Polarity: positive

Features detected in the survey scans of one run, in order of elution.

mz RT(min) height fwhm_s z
281.050 12.48 1.3e1 9 -
223.064 12.48 1.2e1 8 -
109.512 12.48 5.1e0 10 -
178.994 12.50 9.1e0 9 -
219.993 12.51 1.3e1 7 -
102.508 12.51 1.0e1 15 -
205.086 12.53 1.9e1 11 -
100.960 12.53 1.7e1 22 -
108.904 12.53 6.1e0 8 -
454.368 12.53 4.1e0 6 -
154.967 12.55 1.7e1 17 -
128.028 12.55 6.8e0 13 -
335.278 12.55 6.1e0 12 -
250.859 12.57 1.5e1 9 -
108.959 12.57 5.1e0 8 -
124.966 12.58 7.6e0 6 -
252.861 12.60 1.4e1 7 -
184.923 12.62 1.3e1 9 -
100.226 12.62 4.1e0 8 -
111.521 12.63 2.0e1 4 -
181.921 12.63 8.1e0 12 -
482.822 12.63 6.1e0 11 -
391.285 12.65 1.2e1 8 -
181.931 12.65 1.0e1 9 -
313.905 12.65 1.0e1 11 -
250.866 12.67 1.4e1 10 -
147.932 12.67 9.2e0 14 -
109.969 12.67 9.1e0 8 -
149.939 12.68 6.1e0 5 -
178.992 12.68 5.1e0 20 -
245.883 12.70 1.3e1 7 -
291.888 12.72 1.7e1 17 -
119.958 12.72 1.2e1 15 -
184.928 12.75 1.1e1 12 -
153.954 12.75 9.1e0 16 -
112.520 12.75 7.1e0 11 -
673.306 12.75 6.1e0 12 -
158.967 12.77 1.5e1 10 -
187.987 12.77 7.1e0 7 -
128.035 12.79 7.1e0 10 -
285.911 12.79 5.1e0 7 -
103.964 12.80 1.1e1 6 -
116.969 12.82 1.1e1 10 -
178.992 12.84 5.1e0 20 -
183.965 12.85 8.1e0 8 -
528.408 12.89 6.1e0 14 -
187.925 12.91 1.6e1 20 -
102.508 12.91 1.4e1 12 -
293.883 12.91 9.7e0 6 -
153.131 12.91 8.1e0 14 -
284.914 12.92 1.0e1 7 -
153.124 12.92 9.8e0 18 -
100.581 12.92 5.1e0 11 -
176.954 12.92 5.1e0 8 -
424.371 12.92 5.1e0 11 -
366.318 12.92 3.0e0 9 -
223.992 12.94 1.3e1 7 -
158.958 12.94 8.9e0 8 -
141.985 12.96 1.5e1 26 -
109.970 12.96 9.1e0 8 -
125.964 12.96 8.1e0 8 -
109.515 12.96 7.1e0 14 -
281.050 12.97 7.1e0 6 -
614.472 12.97 4.1e0 8 -
100.958 13.01 1.8e1 8 -
590.437 13.02 1.1e1 10 -
246.877 13.02 7.1e0 6 -
172.994 13.04 6.1e0 16 -
124.963 13.06 7.1e0 7 -
160.952 13.06 5.1e0 8 -
158.965 13.08 1.9e1 11 -
364.239 13.08 6.1e0 8 -
102.130 13.08 4.1e0 13 -
174.954 13.08 3.0e0 7 -
100.960 13.09 1.6e1 9 -
295.890 13.09 9.1e0 11 -
546.394 13.11 1.3e1 6 -
112.519 13.11 1.0e1 10 -
113.017 13.11 8.1e0 8 -
673.279 13.13 1.9e1 10 -
100.468 13.13 7.7e0 7 -
103.960 13.13 7.1e0 10 -
128.031 13.14 9.1e0 9 -
328.291 13.16 4.1e0 12 -
245.879 13.19 1.9e1 12 -
172.985 13.19 8.2e0 10 -
124.963 13.19 6.1e0 19 -
188.973 13.19 5.1e0 10 -
185.927 13.21 1.1e1 10 -
440.356 13.21 6.1e0 8 -
111.969 13.21 4.1e0 19 -
149.031 13.23 1.1e1 10 -
113.015 13.23 8.1e0 9 -
671.278 13.23 4.1e0 15 -
391.820 13.23 3.0e0 10 -
137.967 13.25 1.6e1 35 -
313.906 13.26 1.2e1 10 -
221.086 13.26 5.1e0 14 -
250.859 13.28 1.3e1 9 -
179.071 13.28 9.1e0 7 -
